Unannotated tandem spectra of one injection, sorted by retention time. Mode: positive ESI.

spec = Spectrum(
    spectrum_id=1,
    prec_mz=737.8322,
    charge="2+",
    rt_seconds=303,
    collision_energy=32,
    mz_values=[106.5029, 110.0715, 126.0554, 129.0656, 129.1024, 138.0555, 147.0785, 159.0922, 204.0870, 227.0697, 244.0915, 327.1305, 355.1208, 690.8149, 861.8304],
    intensity_values=[174, 842, 242, 208, 1000, 487, 215, 606, 309, 262, 185, 252, 382, 259, 209]
)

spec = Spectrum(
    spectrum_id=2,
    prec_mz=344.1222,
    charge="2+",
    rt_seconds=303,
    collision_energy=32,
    mz_values=[70.0654, 72.0808, 82.0650, 84.0444, 85.0282, 86.0961, 90.3571, 98.0966, 102.0547, 110.0600, 112.0868, 128.0699, 129.1025, 130.0505, 148.0619, 157.1076, 181.1327, 201.1230, 209.1274, 227.1401, 229.1164, 239.1489, 241.0821, 255.1317, 279.6492, 280.1441, 286.1497, 304.1573, 335.1665, 393.2254, 397.1930, 415.1917, 416.1713, 433.2056, 522.2634, 532.2830],
    intensity_values=[432, 323, 194, 468, 248, 133, 120, 886, 551, 406, 306, 317, 154, 302, 275, 131, 365, 334, 562, 829, 133, 183, 129, 239, 331, 117, 142, 160, 160, 203, 142, 197, 157, 1000, 182, 155]
)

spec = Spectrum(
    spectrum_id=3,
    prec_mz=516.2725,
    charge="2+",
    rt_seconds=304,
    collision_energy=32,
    mz_values=[72.0807, 74.0600, 84.0445, 84.0809, 86.0968, 101.0707, 110.0715, 129.1027, 130.0488, 142.0864, 146.4647, 147.0767, 156.0772, 173.1291, 195.0853, 203.1035, 226.1224, 231.0979, 302.7701, 360.1423, 516.2675, 549.8813, 584.9272],
    intensity_values=[380, 318, 581, 504, 756, 236, 1000, 701, 168, 275, 106, 169, 200, 174, 114, 149, 158, 166, 126, 150, 301, 116, 277]
)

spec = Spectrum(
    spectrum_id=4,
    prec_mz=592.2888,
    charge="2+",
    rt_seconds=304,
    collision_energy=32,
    mz_values=[84.0444, 84.0808, 86.0965, 87.0552, 101.0710, 102.0556, 110.0715, 127.0869, 129.1023, 130.0493, 141.1023, 147.0764, 156.0772, 169.0975, 186.1239, 195.0790, 201.1240, 214.1189, 225.0981, 239.1530, 243.1083, 267.1085, 485.7326, 486.2561, 539.7666, 540.2650, 553.7751, 583.2870, 583.7817, 584.2626, 592.2923, 722.0249, 756.3633, 871.3910, 970.4614, 971.4761],
    intensity_values=[176, 175, 167, 59, 73, 50, 757, 98, 192, 45, 155, 46, 48, 126, 637, 48, 49, 215, 79, 60, 65, 45, 70, 55, 76, 72, 68, 103, 87, 43, 1000, 43, 149, 100, 152, 60]
)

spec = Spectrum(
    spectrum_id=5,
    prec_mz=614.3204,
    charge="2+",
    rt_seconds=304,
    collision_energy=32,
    mz_values=[86.0965, 110.0713, 115.0865, 129.1024, 138.0549, 148.0609, 157.0976, 185.0924, 222.1241, 235.0927, 240.1344, 314.1335, 332.1453, 333.1471, 423.2010, 426.2393, 445.2296, 488.7686, 532.2802, 540.7939, 569.3088, 592.8190, 593.3168, 605.3182, 605.8080, 606.3049, 614.3217, 740.4054, 741.4083, 835.4774, 853.4916, 854.4977, 879.4736, 880.4799, 896.4977, 897.5000],
    intensity_values=[107, 39, 37, 406, 88, 89, 128, 232, 52, 199, 98, 53, 718, 73, 32, 35, 99, 48, 69, 32, 69, 415, 195, 59, 256, 117, 1000, 102, 33, 56, 130, 41, 109, 34, 206, 72]
)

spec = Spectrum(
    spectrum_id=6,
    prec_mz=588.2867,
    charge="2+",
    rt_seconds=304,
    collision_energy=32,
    mz_values=[84.0447, 86.0964, 102.0552, 110.0713, 112.0872, 115.0871, 126.0551, 129.0659, 143.0815, 147.0788, 153.0662, 157.0608, 166.1141, 171.0763, 175.1198, 181.0610, 199.0713, 222.6562, 230.6352, 231.0938, 240.0996, 241.0829, 271.1808, 287.1771, 288.2031, 427.2782, 438.1598, 522.7401, 531.7454, 532.2461, 556.3185, 579.2839, 579.7869, 588.2880, 685.3682, 786.4139],
    intensity_values=[22, 21, 15, 18, 22, 19, 24, 26, 11, 21, 21, 12, 18, 37, 25, 15, 15, 37, 15, 10, 11, 11, 12, 30, 13, 10, 11, 24, 192, 78, 15, 18, 11, 1000, 21, 17]
)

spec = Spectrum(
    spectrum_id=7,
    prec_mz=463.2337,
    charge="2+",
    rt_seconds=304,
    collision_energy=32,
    mz_values=[70.0651, 72.0806, 74.0602, 84.0446, 84.0809, 86.0962, 101.0709, 102.0549, 110.0711, 129.1023, 130.0870, 140.0704, 147.1132, 159.0771, 168.0654, 185.0927, 203.1031, 213.0861, 231.0977, 349.2199, 354.1793, 360.1425, 438.2287, 441.2200, 441.7155, 453.2423, 454.2225, 454.7349, 463.2350, 566.3246, 567.2783, 677.3649, 678.3404, 695.3659, 696.3607, 779.3453],
    intensity_values=[47, 30, 139, 63, 134, 55, 20, 46, 73, 102, 58, 75, 47, 20, 45, 43, 177, 19, 117, 32, 21, 35, 21, 23, 18, 31, 31, 30, 1000, 32, 46, 25, 26, 105, 31, 29]
)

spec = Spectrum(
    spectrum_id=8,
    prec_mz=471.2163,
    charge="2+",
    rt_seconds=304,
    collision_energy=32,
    mz_values=[70.0652, 72.0812, 74.0598, 84.0449, 84.0810, 86.0966, 101.0703, 101.1072, 102.0545, 110.0716, 129.1020, 136.0757, 239.1515, 283.1280, 338.6488, 339.1530, 340.6529, 347.1643, 347.6533, 376.6418, 385.1565, 398.6556, 407.1672, 407.6710, 440.1967, 440.6984, 441.1877, 449.2018, 449.7047, 450.2038, 462.2112, 462.7076, 463.1962, 468.2150, 471.2160, 813.3206],
    intensity_values=[101, 94, 66, 136, 362, 110, 49, 39, 56, 134, 156, 35, 37, 40, 42, 42, 114, 71, 46, 79, 79, 84, 229, 51, 77, 116, 57, 137, 55, 72, 199, 177, 38, 60, 1000, 44]
)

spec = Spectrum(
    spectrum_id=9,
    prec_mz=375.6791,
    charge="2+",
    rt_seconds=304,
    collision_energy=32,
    mz_values=[70.0653, 72.0808, 84.0439, 84.0809, 86.0965, 87.0553, 88.0391, 110.0716, 112.0863, 115.0868, 127.0870, 129.1030, 130.0869, 136.0767, 183.1135, 198.1145, 199.1151, 201.1230, 202.0829, 209.1016, 229.1557, 247.1227, 252.0569, 302.8095, 309.1434, 312.1610, 319.1360, 319.6381, 357.1777, 358.1718, 367.1598, 375.6788, 386.1897, 447.7623, 499.2943, 728.3594],
    intensity_values=[104, 72, 41, 80, 153, 27, 61, 170, 42, 23, 41, 73, 22, 76, 24, 29, 34, 152, 27, 23, 48, 25, 23, 32, 31, 28, 138, 43, 63, 28, 41, 1000, 42, 43, 46, 47]
)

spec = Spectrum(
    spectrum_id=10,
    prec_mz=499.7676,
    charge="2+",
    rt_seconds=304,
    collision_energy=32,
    mz_values=[70.0652, 72.0805, 84.0445, 84.0809, 86.0966, 88.0387, 101.0706, 110.0714, 112.0873, 116.0706, 129.1022, 136.0753, 145.0959, 156.0766, 157.1075, 167.0823, 186.0874, 209.1008, 212.1039, 226.1270, 229.1528, 240.1328, 243.1537, 255.1091, 271.1504, 358.1793, 386.1779, 422.1956, 428.2332, 442.2326, 455.2005, 472.2259, 483.1941, 499.7679, 585.2929, 883.4612],
    intensity_values=[376, 104, 120, 214, 246, 54, 55, 254, 191, 1000, 396, 55, 93, 57, 62, 60, 80, 74, 53, 111, 107, 92, 85, 56, 159, 68, 472, 58, 142, 110, 76, 354, 102, 332, 70, 187]
)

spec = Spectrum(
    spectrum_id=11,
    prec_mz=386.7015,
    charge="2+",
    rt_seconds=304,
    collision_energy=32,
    mz_values=[70.0655, 72.0810, 78.6119, 84.0445, 84.0810, 86.0968, 99.4109, 102.0550, 110.0720, 112.0873, 112.1129, 116.0709, 128.0712, 129.1032, 130.0498, 148.0609, 154.1221, 206.9858, 222.6552, 227.1404, 227.5866, 255.1339, 308.1656, 312.6227, 355.6229, 364.6266, 364.7140, 365.2092, 367.1479, 377.6601, 378.1644, 380.8689, 395.1375, 442.2799, 470.1715, 581.2130],
    intensity_values=[554, 724, 98, 899, 468, 445, 107, 801, 322, 263, 159, 196, 161, 600, 229, 287, 104, 104, 127, 690, 116, 171, 461, 199, 213, 308, 1000, 310, 267, 618, 188, 192, 268, 160, 157, 138]
)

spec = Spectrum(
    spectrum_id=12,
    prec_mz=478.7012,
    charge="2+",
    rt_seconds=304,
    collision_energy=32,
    mz_values=[70.0652, 72.0805, 73.7528, 74.0604, 84.0446, 84.0806, 86.0965, 102.0560, 102.2380, 110.0717, 124.0382, 129.1027, 136.0753, 147.1128, 156.0779, 186.0606, 201.1249, 250.0170, 251.1365, 253.0974, 348.0453, 351.0297, 448.1949, 456.6896, 457.1913, 462.0644],
    intensity_values=[169, 170, 104, 223, 375, 566, 488, 150, 110, 1000, 108, 375, 201, 138, 167, 128, 148, 156, 882, 177, 128, 399, 135, 146, 263, 391]
)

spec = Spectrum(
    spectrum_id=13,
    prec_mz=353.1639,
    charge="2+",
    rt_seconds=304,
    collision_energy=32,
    mz_values=[56.0503, 72.0817, 74.0602, 77.4510, 84.0447, 86.0969, 110.0719, 120.0794, 164.5008, 215.7546, 301.1306, 302.7918],
    intensity_values=[435, 400, 921, 383, 634, 626, 1000, 465, 370, 698, 543, 476]
)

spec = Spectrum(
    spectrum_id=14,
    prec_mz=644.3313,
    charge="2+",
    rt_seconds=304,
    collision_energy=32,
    mz_values=[101.0708, 102.0552, 110.0717, 129.1023, 130.0506, 136.0750, 140.0708, 147.0764, 184.1088, 185.0923, 185.1663, 195.0797, 203.1034, 209.0942, 212.1035, 213.0879, 213.1603, 226.1193, 231.0993, 241.0835, 243.1468, 259.0940, 470.1901, 471.1724, 583.2797, 584.2560, 588.3050, 635.3295, 635.8204, 687.3687, 718.8420, 719.1003, 746.6204, 746.8676, 750.8588, 751.1233],
    intensity_values=[463, 511, 1000, 838, 488, 438, 441, 465, 242, 295, 580, 235, 259, 206, 210, 307, 252, 388, 371, 272, 163, 354, 226, 375, 193, 181, 434, 616, 329, 253, 207, 188, 715, 637, 185, 244]
)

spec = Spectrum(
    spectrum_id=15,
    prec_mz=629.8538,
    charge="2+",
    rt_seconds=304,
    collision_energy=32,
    mz_values=[101.0709, 102.0552, 110.0715, 115.0866, 129.1026, 130.0499, 131.1185, 136.0752, 140.0712, 147.0758, 195.0862, 203.1025, 209.0940, 213.0853, 215.1396, 225.1302, 226.1196, 231.0996, 239.1499, 240.1342, 242.1522, 310.1404, 486.2558, 601.2960, 625.3129, 700.3474, 725.3539, 725.6119, 725.8654, 726.1136, 748.8643, 749.3765, 753.3663, 753.6321, 776.7134, 809.4030],
    intensity_values=[321, 339, 1000, 370, 770, 364, 309, 378, 225, 406, 226, 305, 156, 164, 168, 146, 247, 276, 190, 202, 272, 154, 203, 191, 209, 147, 168, 679, 441, 155, 184, 152, 375, 280, 199, 221]
)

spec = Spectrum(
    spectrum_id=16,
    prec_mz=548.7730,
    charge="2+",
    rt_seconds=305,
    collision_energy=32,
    mz_values=[87.0553, 88.0396, 110.0715, 112.0871, 127.0868, 141.1025, 156.0771, 169.0976, 186.1240, 187.1083, 214.1187, 215.1008, 239.1507, 241.1298, 267.1079, 313.1883, 335.1685, 442.2173, 442.7167, 486.2674, 491.7521, 496.7421, 514.2624, 532.2730, 540.2615, 540.7629, 548.7736, 647.2986, 669.3326, 670.3315, 746.3693, 784.3609, 785.3591, 883.4301, 884.4335, 941.4659],
    intensity_values=[44, 71, 290, 34, 148, 213, 361, 198, 1000, 62, 356, 40, 87, 46, 50, 46, 57, 133, 41, 33, 41, 56, 38, 125, 95, 38, 894, 43, 238, 65, 48, 188, 49, 288, 102, 47]
)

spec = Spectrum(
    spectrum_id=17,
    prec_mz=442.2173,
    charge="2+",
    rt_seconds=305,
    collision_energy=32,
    mz_values=[70.0652, 72.0809, 86.0965, 110.0715, 112.0870, 115.0873, 129.1027, 156.0770, 169.0979, 187.1077, 201.1235, 215.1030, 239.1505, 241.1288, 249.0966, 256.1754, 267.1090, 285.1211, 312.1659, 326.1619, 335.1695, 335.6706, 357.2265, 385.2206, 392.6840, 419.2137, 433.2084, 442.2171, 486.2652, 512.2883, 512.6215, 514.2617, 532.2706, 669.3345, 728.3599, 784.3620],
    intensity_values=[39, 582, 78, 595, 40, 30, 33, 466, 37, 97, 114, 69, 78, 41, 34, 28, 48, 32, 42, 27, 637, 146, 32, 32, 48, 48, 40, 1000, 68, 61, 43, 71, 31, 32, 43, 35]
)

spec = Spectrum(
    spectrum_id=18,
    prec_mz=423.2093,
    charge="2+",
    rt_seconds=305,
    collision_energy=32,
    mz_values=[70.0652, 71.0690, 72.0808, 84.0445, 84.0813, 86.0965, 87.0557, 88.0393, 110.0715, 112.0873, 129.0663, 129.1030, 136.0767, 141.1022, 156.1022, 171.1495, 182.0823, 183.0837, 183.1145, 184.0946, 201.1236, 202.1258, 229.1166, 240.0987, 241.1005, 242.1034, 255.1098, 331.2089, 357.1869, 400.2267, 446.2361, 560.2672, 600.2703, 617.3004, 618.3098, 647.2959],
    intensity_values=[193, 27, 94, 55, 27, 260, 56, 91, 39, 41, 55, 35, 37, 69, 67, 49, 45, 29, 61, 33, 1000, 64, 121, 26, 29, 39, 37, 84, 39, 27, 89, 51, 39, 324, 65, 31]
)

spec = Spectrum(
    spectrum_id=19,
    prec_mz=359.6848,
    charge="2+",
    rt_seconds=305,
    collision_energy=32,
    mz_values=[55.0544, 72.0809, 84.0445, 85.0288, 86.0965, 101.0709, 102.0552, 110.0715, 127.0860, 130.0498, 148.0603, 152.0712, 156.0764, 169.0974, 185.0915, 185.1640, 187.1066, 195.0756, 203.1018, 212.1011, 213.0869, 213.1602, 231.0985, 239.1498, 241.0834, 251.1398, 259.0924, 277.1551, 312.1674, 325.1901, 331.4974, 335.1690, 341.2199, 354.8329, 392.6828, 442.2233],
    intensity_values=[115, 981, 969, 79, 473, 384, 794, 702, 124, 676, 1000, 200, 369, 81, 82, 313, 115, 104, 74, 227, 152, 199, 145, 78, 247, 109, 100, 83, 93, 87, 154, 482, 92, 333, 379, 167]
)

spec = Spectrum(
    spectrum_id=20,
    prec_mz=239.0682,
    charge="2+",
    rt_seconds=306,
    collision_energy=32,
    mz_values=[53.0023, 73.0467, 84.0444, 84.0812, 89.0602, 90.3510, 107.0492, 113.6072, 131.1191, 136.0763, 159.5097, 179.6303, 193.0592, 206.9654, 207.0337, 209.0693, 211.0289, 216.5557, 224.9683, 225.0428, 227.0216, 230.0627, 230.5631, 232.4541, 241.0378, 278.0445, 293.0627, 296.0540],
    intensity_values=[50, 48, 375, 61, 98, 48, 597, 53, 134, 90, 43, 57, 58, 56, 56, 87, 93, 67, 117, 1000, 261, 540, 132, 51, 476, 110, 53, 60]
)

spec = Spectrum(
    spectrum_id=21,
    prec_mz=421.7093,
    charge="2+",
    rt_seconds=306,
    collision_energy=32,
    mz_values=[70.0290, 70.0653, 84.0445, 86.0965, 87.0555, 88.0394, 98.0238, 129.0661, 136.0758, 165.0550, 167.0458, 167.0820, 182.0814, 183.0848, 184.0714, 195.0763, 212.0650, 212.1037, 223.0723, 229.0950, 229.1548, 240.0981, 241.1007, 247.1080, 293.1130, 358.1400, 398.7090, 404.1471, 413.1975, 421.7095, 499.2970, 500.2303, 580.2112, 597.2490, 614.2796, 615.2794],
    intensity_values=[39, 917, 656, 47, 217, 94, 44, 788, 601, 366, 45, 49, 1000, 63, 84, 206, 47, 343, 105, 48, 308, 778, 81, 132, 189, 51, 47, 102, 57, 39, 52, 51, 56, 106, 169, 47]
)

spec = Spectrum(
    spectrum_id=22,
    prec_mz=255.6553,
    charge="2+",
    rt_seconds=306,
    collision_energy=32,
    mz_values=[70.0648, 72.0806, 73.5289, 83.0607, 84.0446, 86.0966, 110.0714, 146.2482, 156.0769, 157.0813, 183.9116, 196.1437, 196.9216, 197.1280, 223.0637, 223.6482, 224.1401, 225.0423, 227.0231, 241.0392, 241.9523, 246.6503, 247.1492, 251.1499, 269.0434, 269.1633, 317.1418, 318.1170],
    intensity_values=[58, 58, 41, 123, 292, 562, 567, 43, 1000, 75, 56, 167, 110, 362, 67, 57, 60, 124, 86, 89, 99, 489, 180, 157, 70, 292, 48, 68]
)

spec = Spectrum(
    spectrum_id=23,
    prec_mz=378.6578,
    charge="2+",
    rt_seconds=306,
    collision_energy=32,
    mz_values=[55.0544, 70.0650, 72.0810, 84.0444, 86.0964, 87.0549, 100.0753, 102.0551, 110.0714, 112.0866, 129.1019, 156.0770, 186.1237, 214.1191, 239.1502, 269.1206, 291.1346, 291.6360, 314.1352, 334.8152, 340.1566, 340.6586, 344.1488, 351.1365, 355.6557, 359.1541, 361.1675, 369.6508, 370.1528, 372.8267, 373.1622, 378.6607, 403.1479, 411.6542, 461.1848, 466.1783],
    intensity_values=[86, 92, 583, 187, 173, 120, 122, 239, 1000, 77, 105, 340, 286, 83, 94, 107, 186, 84, 176, 84, 175, 86, 241, 96, 141, 75, 209, 91, 83, 95, 208, 981, 113, 83, 134, 131]
)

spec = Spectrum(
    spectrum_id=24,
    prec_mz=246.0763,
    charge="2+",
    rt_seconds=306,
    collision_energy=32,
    mz_values=[58.9104, 60.0810, 69.7809, 77.9977, 85.0285, 85.0655, 100.9462, 107.0492, 131.2800, 144.1013, 187.0968, 218.7391, 230.0634],
    intensity_values=[20, 86, 25, 27, 1000, 50, 30, 35, 23, 35, 367, 24, 41]
)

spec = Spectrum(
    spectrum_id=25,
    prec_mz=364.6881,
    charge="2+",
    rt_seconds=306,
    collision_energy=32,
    mz_values=[52.4418, 70.0653, 71.0687, 86.0962, 87.0553, 88.0395, 98.0242, 110.0713, 112.0878, 114.4739, 184.0742, 216.6770, 229.1550, 247.1103, 250.6150, 258.5193, 282.1178, 290.6259, 333.1726, 341.6871, 347.1654, 386.1809, 396.1645, 441.1850, 466.1650, 472.2326, 477.0710, 483.1914, 499.2926, 500.2217, 501.2216, 624.3023],
    intensity_values=[22, 1000, 26, 98, 158, 141, 27, 27, 64, 25, 30, 27, 229, 38, 28, 27, 41, 43, 37, 61, 30, 73, 28, 36, 78, 38, 28, 84, 62, 307, 76, 39]
)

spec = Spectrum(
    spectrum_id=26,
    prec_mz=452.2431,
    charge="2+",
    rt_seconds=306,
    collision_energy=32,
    mz_values=[70.0648, 72.0806, 74.0600, 84.0446, 84.0804, 86.0966, 88.0390, 101.0711, 110.0715, 129.1027, 130.0499, 141.1020, 147.0759, 156.1017, 159.0756, 168.0657, 183.1122, 184.0997, 187.0706, 201.1234, 203.1027, 229.1172, 231.0966, 234.1087, 251.1548, 266.1597, 332.1944, 415.2285, 437.2192, 446.9010, 471.7662, 507.2905, 555.7980, 564.2925, 564.8056, 673.3798],
    intensity_values=[58, 162, 62, 152, 228, 496, 112, 72, 560, 374, 143, 87, 119, 83, 69, 53, 104, 49, 52, 1000, 206, 121, 128, 117, 62, 79, 59, 134, 55, 62, 51, 86, 75, 61, 707, 81]
)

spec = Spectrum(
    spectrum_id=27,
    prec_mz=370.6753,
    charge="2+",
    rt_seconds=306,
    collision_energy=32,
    mz_values=[70.0652, 72.0808, 84.0448, 84.0813, 86.0963, 87.0552, 101.0708, 110.0719, 129.1029, 130.0503, 156.0789, 185.1659, 186.1223, 213.1570, 228.0790, 252.6202, 256.0747, 276.2714, 353.1397, 370.6741, 388.9865, 528.1881, 641.2700],
    intensity_values=[97, 1000, 272, 144, 651, 95, 112, 359, 232, 296, 86, 354, 81, 99, 372, 81, 97, 82, 90, 136, 98, 260, 263]
)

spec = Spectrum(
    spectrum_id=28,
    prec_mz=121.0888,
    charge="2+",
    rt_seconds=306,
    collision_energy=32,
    mz_values=[53.0388, 57.9348, 58.9431, 60.9872, 71.9519, 74.9376, 75.9455, 78.9970, 79.0549, 84.9597, 86.2293, 88.9527, 91.0544, 91.9404, 92.9479, 93.0132, 93.0573, 93.0701, 94.0651, 97.0076, 102.9705, 103.0546, 104.0581, 104.9482, 105.0691, 106.9470, 106.9638, 107.0730, 107.9716, 111.0233, 121.0883, 134.0961, 139.0197, 148.1120, 149.1617],
    intensity_values=[26, 30, 54, 21, 20, 28, 42, 161, 29, 780, 18, 281, 71, 57, 52, 95, 130, 202, 272, 326, 75, 89, 42, 282, 39, 27, 193, 264, 29, 649, 1000, 98, 22, 151, 19]
)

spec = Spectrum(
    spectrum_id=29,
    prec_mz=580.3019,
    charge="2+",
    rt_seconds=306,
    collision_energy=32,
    mz_values=[84.0446, 84.0809, 86.0966, 101.0710, 102.0551, 129.1024, 130.0501, 140.0706, 147.0767, 184.1083, 185.0915, 195.0764, 209.0919, 212.1028, 213.0865, 226.1188, 230.1131, 241.0814, 243.1431, 259.0926, 275.1716, 297.1575, 324.1189, 342.1311, 389.2131, 460.2523, 470.1885, 471.1722, 559.3220, 562.7878, 571.2971, 571.7966, 580.3043, 583.2693, 584.2600, 672.3997],
    intensity_values=[493, 348, 187, 213, 529, 948, 342, 396, 435, 292, 256, 167, 170, 244, 203, 507, 156, 290, 233, 298, 311, 156, 148, 202, 204, 516, 189, 382, 312, 151, 1000, 515, 328, 189, 194, 150]
)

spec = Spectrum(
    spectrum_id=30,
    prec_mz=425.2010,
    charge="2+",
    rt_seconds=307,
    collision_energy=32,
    mz_values=[60.0447, 70.0288, 70.0653, 74.0602, 84.0446, 86.0967, 102.0550, 105.0661, 110.0716, 115.0505, 157.0616, 171.0770, 175.1198, 185.0557, 189.0875, 200.0547, 203.0661, 217.0812, 231.0982, 271.1763, 288.2025, 304.1638, 336.1725, 364.1668, 372.6782, 381.6840, 407.1906, 416.1966, 416.6989, 417.2468, 425.2017, 433.2010, 546.2888, 547.2918, 647.3318, 762.3694],
    intensity_values=[1000, 124, 154, 194, 164, 302, 135, 335, 165, 99, 131, 200, 158, 103, 121, 152, 480, 112, 112, 108, 177, 166, 125, 354, 163, 130, 148, 367, 101, 475, 388, 149, 724, 128, 328, 119]
)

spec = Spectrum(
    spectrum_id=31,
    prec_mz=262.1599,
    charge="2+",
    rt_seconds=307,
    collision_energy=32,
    mz_values=[56.0499, 74.0602, 84.0447, 84.0809, 86.0969, 128.0713, 129.1023, 132.1016, 133.1067, 157.1004, 174.6205, 187.1455, 188.0717, 189.6316, 190.1261, 198.6358, 199.1299, 207.6414, 207.6835, 208.1447, 212.6346, 213.1381, 221.1473, 221.6390, 222.1421, 230.1543, 230.6446, 231.1467, 253.1580, 310.1754, 313.1918, 330.2184, 331.2025, 348.2264, 376.2237, 394.2328],
    intensity_values=[47, 81, 44, 1000, 83, 82, 141, 48, 52, 65, 81, 53, 87, 206, 100, 326, 224, 468, 44, 108, 123, 56, 51, 407, 107, 91, 492, 144, 55, 47, 82, 45, 125, 48, 101, 66]
)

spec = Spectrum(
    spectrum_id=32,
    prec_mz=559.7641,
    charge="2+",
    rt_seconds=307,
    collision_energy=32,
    mz_values=[84.0447, 84.0814, 86.0967, 101.0720, 102.0549, 110.0715, 129.0661, 129.1026, 130.0503, 136.0752, 140.0719, 147.0758, 156.0768, 185.0943, 185.1656, 186.1255, 195.0861, 203.1050, 213.0895, 213.1601, 214.1190, 215.1403, 225.0996, 226.1210, 231.0991, 310.1396, 360.1450, 450.1992, 491.2337, 491.7325, 551.2491, 555.2756, 559.7656, 625.5051, 692.3270, 746.3540],
    intensity_values=[234, 90, 359, 89, 114, 415, 37, 195, 118, 101, 65, 113, 97, 66, 179, 122, 48, 53, 37, 47, 45, 45, 40, 58, 41, 41, 41, 59, 394, 105, 47, 38, 1000, 45, 46, 40]
)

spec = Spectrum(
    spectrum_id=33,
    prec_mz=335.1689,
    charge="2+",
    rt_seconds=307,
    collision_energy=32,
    mz_values=[61.7938, 62.4033, 70.0654, 72.0808, 90.0488, 110.0713, 139.6932, 142.0956, 156.0770, 215.9944, 239.1503, 261.0622, 267.5649, 299.1981, 302.8212, 312.1692, 317.2094, 335.1682, 385.2195, 486.2640, 514.2600, 605.0343],
    intensity_values=[47, 58, 104, 227, 47, 1000, 47, 67, 536, 65, 190, 93, 50, 88, 75, 177, 92, 942, 89, 135, 134, 57]
)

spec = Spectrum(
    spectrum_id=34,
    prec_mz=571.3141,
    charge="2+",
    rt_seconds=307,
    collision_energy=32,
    mz_values=[83.0603, 84.0444, 84.0809, 86.0964, 101.0709, 102.0551, 110.0714, 129.0671, 129.1024, 130.0495, 136.0755, 147.0762, 156.0764, 156.1034, 165.0538, 184.1085, 185.1642, 195.0823, 201.1233, 203.1019, 212.1036, 213.0878, 226.1184, 229.1192, 231.0986, 237.1298, 266.1611, 330.1722, 344.1484, 502.2249, 562.2897, 562.7835, 563.2837, 583.2728, 682.3463, 913.5182],
    intensity_values=[68, 288, 260, 400, 160, 102, 1000, 53, 411, 110, 443, 139, 65, 51, 49, 82, 71, 59, 423, 72, 72, 55, 93, 114, 84, 83, 60, 57, 52, 53, 118, 76, 56, 70, 72, 61]
)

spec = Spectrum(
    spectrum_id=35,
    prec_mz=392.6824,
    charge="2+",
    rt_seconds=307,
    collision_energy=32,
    mz_values=[70.0653, 72.0809, 84.0809, 86.0960, 102.0556, 103.4194, 110.0720, 112.0870, 116.0709, 129.1034, 149.0247, 150.0287, 156.0766, 169.6702, 187.1086, 197.1031, 215.1039, 234.1224, 239.1504, 241.1322, 258.9976, 312.1667, 324.1534, 335.1719, 335.6741, 356.1901, 359.2027, 374.2084, 392.6816, 442.2780],
    intensity_values=[226, 207, 170, 100, 68, 65, 889, 142, 153, 153, 200, 90, 572, 60, 259, 175, 79, 90, 103, 89, 79, 85, 81, 422, 109, 73, 105, 76, 1000, 424]
)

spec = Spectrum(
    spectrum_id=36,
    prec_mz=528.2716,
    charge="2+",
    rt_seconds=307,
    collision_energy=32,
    mz_values=[84.0446, 84.0808, 86.0967, 101.0706, 102.0546, 110.0717, 129.1025, 130.0499, 136.0753, 141.0662, 143.1180, 147.0760, 185.1660, 195.0860, 197.1297, 209.0938, 215.1394, 226.1207, 243.1379, 310.1404, 521.4601, 524.8660, 525.0653, 525.2637, 525.4598, 528.2681, 549.7561, 570.7731, 571.0297, 575.0527, 575.2622, 589.7913, 599.8016, 600.0486, 600.2982, 623.8178],
    intensity_values=[727, 600, 665, 242, 223, 1000, 668, 423, 565, 144, 137, 451, 151, 123, 302, 135, 365, 186, 131, 171, 109, 278, 301, 316, 134, 188, 100, 98, 98, 363, 352, 108, 273, 307, 205, 113]
)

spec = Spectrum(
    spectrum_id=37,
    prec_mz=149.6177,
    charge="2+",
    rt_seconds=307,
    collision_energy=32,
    mz_values=[82.0649, 84.9599, 89.0728, 93.0122, 94.0657, 98.9663, 103.0885, 105.9348, 106.9914, 111.0239, 112.1120, 121.0284, 123.7585, 125.0021],
    intensity_values=[268, 1000, 414, 125, 618, 116, 496, 381, 172, 207, 415, 379, 126, 159]
)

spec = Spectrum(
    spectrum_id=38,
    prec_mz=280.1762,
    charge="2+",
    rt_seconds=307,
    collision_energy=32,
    mz_values=[59.6505, 64.5001, 72.0804, 72.9364, 84.0810, 86.0969, 90.0558, 104.1066, 129.1045, 174.8993, 183.1513, 206.1532, 210.1245, 221.0168, 265.0174, 266.9171, 283.0316, 299.0618, 462.1147],
    intensity_values=[80, 80, 80, 89, 160, 231, 93, 236, 102, 104, 100, 202, 88, 453, 130, 110, 188, 1000, 80]
)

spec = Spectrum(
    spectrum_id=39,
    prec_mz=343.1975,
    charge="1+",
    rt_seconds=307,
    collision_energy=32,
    mz_values=[70.0656, 84.0443, 84.0808, 86.0968, 88.0398, 110.0720, 116.0719, 129.1025, 130.0662, 155.0830, 159.0917, 188.0718, 229.1570, 236.9329, 253.0934, 267.1357, 309.1454, 321.1190, 326.1745, 343.2023],
    intensity_values=[928, 539, 296, 765, 640, 1000, 344, 439, 875, 314, 417, 522, 732, 259, 324, 557, 732, 411, 376, 543]
)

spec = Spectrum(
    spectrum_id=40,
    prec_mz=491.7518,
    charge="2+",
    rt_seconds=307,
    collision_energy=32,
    mz_values=[70.0653, 84.0445, 84.0808, 86.0964, 110.0717, 116.0707, 117.0742, 129.1024, 130.1054, 141.1030, 152.1433, 186.0885, 195.1131, 216.1345, 222.1245, 229.1548, 240.1340, 279.1475, 297.1569, 354.1727, 369.1844, 411.7269, 416.7254, 420.2402, 420.7424, 425.2381, 425.7249, 426.2314, 434.2379, 434.7402, 483.2563, 569.3027, 628.3387, 754.3879, 867.4691, 868.4684],
    intensity_values=[193, 44, 215, 146, 23, 1000, 32, 458, 22, 24, 44, 41, 54, 21, 49, 69, 103, 23, 23, 24, 27, 45, 26, 139, 42, 24, 58, 22, 113, 39, 23, 31, 32, 57, 155, 51]
)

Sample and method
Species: Homo sapiens
Mass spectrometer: Thermo Q Exactive HF-X Orbitrap
Sample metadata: birth outcome: Live birth; material: seminal plasma; clinical group: low semen quality; chromatography: Reversed phase; Acquity UPLC HSS T3 C18 (100 x 2.1mm, 1.8um); seminal quality: LSQ
Project: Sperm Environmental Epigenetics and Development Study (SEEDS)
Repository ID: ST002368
